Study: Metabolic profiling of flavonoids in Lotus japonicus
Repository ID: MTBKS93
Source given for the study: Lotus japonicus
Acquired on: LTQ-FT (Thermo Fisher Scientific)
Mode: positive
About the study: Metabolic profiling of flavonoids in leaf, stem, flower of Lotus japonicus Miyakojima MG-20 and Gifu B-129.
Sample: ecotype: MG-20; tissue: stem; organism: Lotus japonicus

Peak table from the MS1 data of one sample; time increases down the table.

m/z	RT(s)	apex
207.1603	5	1.3e5
207.1580	14	1.4e5
271.1866	31	1.1e5
207.1607	36	1.2e5
207.1601	57	1.2e5
271.1899	58	1.4e5
271.1880	72	1.6e5
271.1871	77	1.5e5
207.1610	87	9.6e4
271.1868	92	1.2e5
271.1862	174	1.5e5
207.1569	179	1.1e5
207.1568	186	9.8e4
235.1807	187	9.1e4
609.2734	192	9.7e4
1123.6412	204	1.1e5
235.1800	209	1.4e5
271.1878	209	1.3e5
1123.6207	214	1.8e5
235.1805	229	9.1e4
271.1882	245	1.1e5
1123.6762	264	2.5e5
609.2661	270	1.2e5
235.1802	273	1.2e5
1124.6803	279	1.9e5
333.1576	292	9.2e4
480.9846	296	1.2e5
610.2846	303	8.9e4
609.2807	313	1.8e5
1123.6768	327	2.8e5
1123.6416	330	1.3e5
1123.6341	334	2.1e5
287.1627	338	1.1e5
1139.6060	338	1.1e5
1123.6407	340	2.0e5
1140.6069	340	8.9e4
1139.6519	346	9.8e4
1123.6324	362	1.2e5
609.2682	363	1.0e5
395.0842	365	1.2e5
